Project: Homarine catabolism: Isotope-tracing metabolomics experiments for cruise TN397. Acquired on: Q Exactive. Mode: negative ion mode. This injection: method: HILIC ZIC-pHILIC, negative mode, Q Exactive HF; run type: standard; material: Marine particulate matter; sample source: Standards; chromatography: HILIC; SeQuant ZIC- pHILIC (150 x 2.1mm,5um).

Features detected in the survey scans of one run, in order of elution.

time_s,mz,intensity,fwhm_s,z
1032,199.1700,5.2e4,20,-
1032,93.0447,4.7e4,8,-
1032,97.0032,4.7e4,6,-
1032,96.0317,4.5e4,5,-
1032,141.0660,4.3e4,6,-
1033,95.0239,4.3e5,18,-
1033,133.9842,1.7e5,181,-
1033,114.0186,1.7e5,38,-
1033,169.0512,5.5e4,6,-
1033,188.0937,5.4e4,6,-
1033,172.0509,5.0e4,14,-
1033,123.0301,4.7e4,4,-
1033,200.0574,4.0e4,7,-
1033,176.0822,4.0e4,24,-
1034,117.9276,1.2e5,28,-
1034,122.0713,5.7e4,11,-
1034,118.0036,5.6e4,13,-
1034,141.0296,5.2e4,17,-
1034,180.0772,4.9e4,10,-
1034,199.0619,4.1e4,7,-
1034,155.0355,5.0e4,8,-
1034,127.0139,4.5e4,7,-
1035,79.0290,7.0e4,14,-
1035,68.0242,6.2e4,15,-
1035,150.9586,5.9e4,34,-
1035,119.0353,5.7e4,16,-
1037,61.0359,1.1e5,16,-
1037,122.0237,4.5e4,17,-
1038,222.9296,5.4e4,54,-
1039,61.0041,8.3e4,29,-
1039,123.0302,4.9e4,5,-
1040,61.0165,5.3e5,4,-
1040,85.0032,4.8e4,44,-
1040,96.0192,4.4e4,15,-
1041,149.9619,7.7e4,13,-
1042,61.0269,1.1e5,40,-
1042,61.0048,9.3e4,5,-
1042,191.9751,9.3e4,33,-
1042,61.0096,6.5e4,5,-
1042,93.0447,4.9e4,5,-
1042,137.0539,4.5e4,14,-
1042,172.0067,4.4e4,21,-
1042,158.0352,4.3e4,6,-
1043,169.0513,5.2e4,6,-
1044,112.9362,1.5e5,18,-
1048,61.0174,3.2e5,5,-
1048,143.1069,1.6e5,142,-
1048,91.0389,6.8e4,151,-
1048,155.0354,5.2e4,27,-
1048,93.0193,4.8e4,20,-
1049,76.9902,4.3e5,123,-
1049,61.0275,8.0e4,8,-
1049,84.0443,4.8e4,18,-
1050,137.0539,8.1e4,11,-
1050,80.0242,6.1e4,22,-
1050,89.9797,4.5e4,17,-
1050,199.0734,4.0e4,6,-
1051,61.0368,7.5e4,14,-
1051,165.0408,5.4e4,32,-
1051,153.0297,4.3e4,18,-
1053,113.0345,1.6e5,34,-
1053,216.0889,1.1e5,11,-
1053,204.0886,8.1e4,30,-
1053,157.0113,7.5e4,44,-
1053,156.9423,6.9e4,110,-
1053,143.0354,5.4e4,51,-
1053,112.0505,4.5e4,20,-
1053,125.0710,4.4e4,6,-
1053,207.0884,4.3e4,9,-
1053,114.9329,4.0e4,15,-
1054,147.0554,4.6e4,7,-
1055,95.0239,4.4e5,16,-
1055,228.0697,5.1e4,44,-
1056,208.9496,6.2e4,50,-
1056,256.9466,5.2e4,29,-
1056,164.9387,4.7e4,14,-
1056,100.9981,4.1e4,14,-
1057,148.0620,6.2e4,96,-
1057,149.0541,5.2e4,30,-
1058,96.0192,4.5e4,10,-
1059,61.9981,1.1e5,47,-
1059,171.1384,7.2e4,9,-
1059,91.0307,5.0e4,6,-
1059,203.0934,8.3e4,54,-
1059,82.0480,4.2e4,9,-
1060,94.9918,6.4e4,30,-
1061,172.0509,5.0e4,10,-
1061,112.0029,4.5e4,24,-
1063,207.0882,4.5e4,17,-
1064,141.0659,5.0e4,35,-
1064,146.0462,4.8e4,4,-
1065,135.0554,1.4e5,42,-
1065,199.0734,7.0e4,13,-
1065,169.0512,5.9e4,21,-
1065,230.1047,5.0e4,15,-
1065,121.0590,4.7e4,14,-
1065,255.1000,4.6e4,10,-
1065,61.0045,4.6e4,6,-
1065,144.0195,4.4e4,8,-
1065,158.0544,4.3e4,9,-
1067,208.9496,6.1e4,4,-
1067,109.9409,4.5e4,23,-
1068,61.0174,4.9e5,6,-
1068,107.0368,8.4e4,30,-
1068,93.0002,4.7e4,44,-
1068,164.0651,4.1e4,12,-
1069,68.0242,6.7e4,15,-
1070,137.0540,6.0e4,16,-
1070,207.9528,4.2e4,29,-
1070,227.0575,5.2e4,14,-
1070,93.0276,5.2e4,29,-
1070,84.0443,4.9e4,21,-
1070,190.0616,4.4e4,10,-
1071,96.0444,5.6e4,51,-
1071,108.0322,5.3e4,21,-
1071,147.0556,4.1e4,13,-
1073,158.0715,5.8e4,50,-
1073,180.0773,4.6e4,17,-
1073,137.0711,4.4e4,6,-
1073,115.0057,4.3e4,14,-
1074,102.9876,5.1e4,17,-
1075,61.0028,7.7e4,13,-
1075,167.0568,5.6e4,36,-
1075,164.9388,4.7e4,16,-
1075,153.0298,4.2e4,5,-
1076,135.0384,6.1e4,43,-
1076,214.0780,4.9e4,9,-
1076,199.0620,4.3e4,35,-
1078,99.0553,4.5e4,13,-
1080,93.0195,6.2e4,27,-
1080,82.9598,6.1e4,42,-
1080,125.0710,4.9e4,28,-
1080,132.0386,4.5e4,19,-
1081,215.0094,4.1e4,7,-
1081,61.1154,2.5e5,18,-
1081,214.0802,8.9e4,23,-
1081,122.0713,6.2e4,88,-
1081,66.0166,5.6e4,12,-
1081,91.0306,5.6e4,12,-
1081,155.0354,4.3e4,9,-
1082,61.0358,1.4e5,8,-
1082,243.1000,4.6e4,14,-
1083,157.0113,5.2e4,44,-
1084,102.9876,5.6e4,23,-
1084,112.0505,4.9e4,12,-
1084,92.0130,4.6e4,8,-
1085,61.0430,5.5e4,9,-
1086,165.0774,1.1e5,14,-
1086,123.0302,6.2e4,30,-
1086,147.0555,5.3e4,12,-
1087,133.9842,1.7e5,75,-
1087,264.9115,4.1e4,6,-
1089,89.9797,5.0e4,10,-
1092,156.0559,6.3e4,36,-
1092,172.0509,4.3e4,16,-
1093,107.0368,8.8e4,18,-
1093,158.0352,5.0e4,23,-
1093,80.0106,4.1e4,15,-
1094,68.0242,5.9e4,6,-
1094,207.9529,5.4e4,19,-
1094,93.0002,4.6e4,18,-
1094,155.0454,4.1e4,16,-
1095,208.9496,5.7e4,55,-
1095,226.0734,4.4e4,7,-
1096,119.0240,1.9e5,69,-
1096,228.0698,6.3e4,27,-
1096,121.0590,5.6e4,29,-
1096,108.0444,5.3e4,94,-
1097,97.0396,4.5e5,84,-
1097,165.0408,6.0e4,51,-
1097,149.0348,5.6e4,62,-
1097,100.9981,4.5e4,11,-
1098,214.0805,9.3e4,11,-
1098,211.9120,5.2e4,7,-
1098,66.0165,4.3e4,4,-
1098,218.0680,4.2e4,18,-
1099,229.0842,5.6e4,16,-
1101,61.0073,5.4e4,5,-
1101,168.0407,4.1e4,18,-
1102,61.0431,5.1e4,7,-
1103,176.0823,6.1e4,52,-
1103,185.0463,5.9e4,9,-
1103,127.0140,5.5e4,20,-
1103,109.0032,5.0e4,29,-
1103,112.0505,4.3e4,19,-
1104,110.0430,1.5e5,73,-
1104,141.0660,5.3e4,29,-
1104,158.0716,4.8e4,28,-
1104,213.0889,4.6e4,7,-
1104,164.9388,4.1e4,20,-
1105,111.0553,4.3e5,198,-
1105,155.0355,6.0e4,21,-
1105,89.9797,5.2e4,9,-
1105,226.8950,4.0e4,24,-
1106,230.1048,6.0e4,19,-
1106,85.0031,5.5e4,27,-
1107,80.0242,8.9e4,10,-
1107,125.0711,5.9e4,25,-
1107,99.0553,5.2e4,24,-
1107,135.0384,4.7e4,19,-
1109,217.0728,4.1e4,7,-
1110,176.0572,7.2e4,40,-
1110,243.0997,4.9e4,14,-
1110,61.0430,4.5e4,7,-
1110,137.0711,4.2e4,15,-
1111,93.0002,4.7e4,13,-
1112,96.0192,6.0e4,40,-
1112,211.0734,5.0e4,17,-
1113,82.9598,7.6e4,26,-
1113,119.0353,6.7e4,71,-
1113,172.0510,6.2e4,15,-
1115,116.9275,4.5e5,90,-
1115,222.9297,5.4e4,38,-
1115,256.9467,5.0e4,41,-
1116,61.0271,1.1e5,29,-
1116,153.0297,6.1e4,29,-
1116,215.0094,4.5e4,7,-
1116,203.0569,4.3e4,10,-
1116,61.0010,4.0e5,11,-
1116,66.0165,6.6e4,20,-
1116,200.0574,6.4e4,82,-
1116,155.0453,5.0e4,13,-
1117,194.9054,5.1e4,51,-
1117,207.0883,4.6e4,8,-
1117,122.0543,4.5e4,7,-
1118,107.0433,4.4e5,293,-
1118,123.0302,6.2e4,40,-
1118,167.0567,5.7e4,28,-
1119,107.0368,8.5e4,19,-
1119,153.0661,4.6e4,6,-
1120,111.0189,2.8e5,150,-
1120,108.0556,1.3e5,27,-
1120,61.0044,7.7e4,19,-
1120,99.0553,4.9e4,15,-
1121,155.0354,7.1e4,9,-
1121,180.0772,6.5e4,33,-
1121,217.0727,4.5e4,22,-
1121,229.0844,4.4e4,7,-
1122,107.0240,4.4e5,107,-
1122,61.0175,3.5e5,6,-
1122,147.0667,2.7e5,92,-
1122,143.0354,7.8e4,12,-
1122,213.0888,7.2e4,5,-
1122,123.0383,5.9e4,22,-
1123,108.0386,1.2e5,84,-
1124,78.9579,1.3e5,11,-
1124,143.0705,5.2e4,6,-
1124,199.0733,4.4e4,9,-
1125,158.9246,4.3e5,12,-
1125,138.9313,1.7e5,11,-
1125,260.8612,5.4e4,9,-
1125,146.9202,5.3e4,12,-
1125,164.0652,4.7e4,51,-
1127,61.0014,3.1e5,17,-
1127,139.0616,5.8e4,32,-
1127,112.0029,5.6e4,61,-
1128,112.0142,6.8e4,45,-
1129,123.0190,1.4e5,56,-
1129,61.0274,7.2e4,8,-
1131,125.0346,3.2e5,66,-
1131,112.0506,6.6e4,14,-
1131,78.9177,6.1e4,58,-
1131,168.0771,5.1e4,9,-
1132,146.0544,8.6e4,44,-
1132,143.0354,7.5e4,31,-
1132,214.0794,7.4e4,14,-
1132,190.0617,4.4e4,16,-
1132,66.0166,4.4e4,8,-
1133,143.1069,1.8e5,107,-
1133,61.0359,1.1e5,55,-
1133,127.0139,5.6e4,12,-
1134,118.0400,4.5e5,140,1
1134,89.0134,2.3e5,171,-
1134,96.0556,1.9e5,91,-
1134,133.0591,9.8e4,59,-
1134,147.0556,7.7e4,6,-
1134,200.0938,7.1e4,37,-
1134,141.0660,5.8e4,15,-
1134,132.0386,5.4e4,6,-
1134,146.0464,4.8e4,20,-
1134,102.0185,4.7e4,19,-
1135,130.0401,5.3e5,179,-
1135,157.0512,4.2e5,49,-
1135,96.9590,3.7e5,9,-
1135,119.0241,2.3e5,44,-
1135,116.0243,2.3e5,155,-
1135,94.0287,1.8e5,121,-
1135,146.0715,1.8e5,45,-
1135,173.0826,1.7e5,79,-
1135,205.0728,8.9e4,11,-
1135,203.0935,8.7e4,7,-
1135,210.0783,8.3e4,27,-
1135,156.0559,8.2e4,35,-
1135,109.9409,8.2e4,31,-
1135,183.0671,8.0e4,56,-
1135,213.0890,7.8e4,11,-
1135,117.0448,7.6e4,41,-
1135,137.0540,6.9e4,73,-
1135,119.0479,5.7e4,20,-
1135,149.0824,5.5e4,12,-
1135,219.0884,5.3e4,6,-
1135,203.0571,4.9e4,13,-
1135,137.0711,4.7e4,15,-
1135,229.0843,4.6e4,10,-
1135,211.0735,4.2e4,9,-
1135,182.0466,4.2e4,8,-
1136,135.9442,4.4e5,43,-
1136,109.0033,5.2e4,28,-
1136,243.0999,4.7e4,12,-
1138,170.0465,4.3e4,28,-
1138,143.0705,4.2e4,19,-
1139,228.0697,5.3e4,13,-
1139,207.9530,4.9e4,21,-
1140,61.9981,1.1e5,81,-
1141,137.9396,1.9e5,42,-
1141,164.0822,1.2e5,53,-
1141,96.0444,6.8e4,21,-
1141,283.2645,4.8e4,18,-
1141,100.9982,4.6e4,12,-
1141,127.0390,4.3e4,10,-
1143,61.0270,8.6e4,11,-
1144,117.0911,4.9e4,17,-
1145,211.9121,5.1e4,17,-
1145,89.9797,4.9e4,16,-
1146,145.0974,7.1e4,16,-
1147,135.0384,4.1e4,6,-
1148,83.9930,7.8e4,13,-
1148,177.0411,6.4e4,141,-
1148,256.9467,4.2e4,18,-
1148,117.9276,4.2e4,9,-
1149,137.0347,2.2e5,126,-
1149,107.0368,9.7e4,15,-
1149,66.0166,5.4e4,10,-
1149,126.0187,5.3e4,19,-
1149,228.0697,5.1e4,70,-
1150,151.0617,1.0e5,28,-
1150,176.0823,6.9e4,29,-
1151,141.0660,5.7e4,36,-
1151,172.0509,5.7e4,92,-
1151,207.0884,5.2e4,34,-
1151,255.1001,5.0e4,13,-
1152,167.0569,5.4e4,33,-
1152,156.9423,5.3e4,46,-
1153,219.0884,5.2e4,11,-
1153,214.0803,8.7e4,24,-
1153,115.0026,5.4e4,9,-
1153,164.0571,5.3e4,18,-
1154,139.0504,1.4e5,118,-
1154,61.0265,7.1e4,5,-
1154,230.1048,6.1e4,21,-
1154,217.0728,6.0e4,10,-
1154,168.0408,5.4e4,36,-
1154,185.0462,4.8e4,15,-
1154,194.9057,4.7e4,6,-
1154,187.0734,4.2e4,6,-
1155,107.0240,5.3e5,61,-
1155,86.0236,5.3e5,144,-
1155,123.0553,4.5e5,299,-
1155,146.0351,1.7e5,68,-
1155,110.0430,1.6e5,77,-
1155,61.0360,1.1e5,21,-
1156,114.0186,1.7e5,147,-
1156,156.0407,5.2e4,12,-
1156,241.0843,4.8e4,7,-
1157,147.0556,7.0e4,20,-
1157,96.0444,6.1e4,44,-
1157,232.0839,5.3e4,37,-
1158,61.0174,5.0e5,11,-
1158,120.0193,1.6e5,77,-
1158,162.0302,7.5e4,12,-
1158,208.9497,6.8e4,20,-
1158,164.0652,6.2e4,26,-
1158,168.0771,5.0e4,11,-
1158,178.0729,4.1e4,10,-
1159,61.0270,9.8e4,36,-
1160,157.0113,7.0e4,66,-
1160,115.0056,5.9e4,18,-
1161,229.0842,5.1e4,15,-
1163,97.0396,4.9e5,126,-
1163,138.0664,2.9e5,118,-
1163,66.0166,8.2e4,15,-
1163,123.0302,7.7e4,24,-
1163,207.9529,7.3e4,12,-
1163,165.0409,6.6e4,17,-
1163,124.0275,4.0e4,13,-
1164,112.0393,1.1e5,84,-
1164,225.0891,7.7e4,31,-
1164,218.0681,5.6e4,9,-
1164,121.0590,5.4e4,57,-
1164,199.0735,5.3e4,26,-
1164,131.0434,4.8e4,15,-
1165,93.0276,8.4e4,24,-
1165,92.0130,5.6e4,69,-
1165,100.9982,4.4e4,8,-
1165,153.0661,4.2e4,22,-
1165,114.0550,4.1e4,7,-
1165,205.1594,5.3e4,17,-
1165,164.9387,5.2e4,9,-
1166,61.0041,6.9e4,19,-
1167,155.0355,4.9e4,47,-
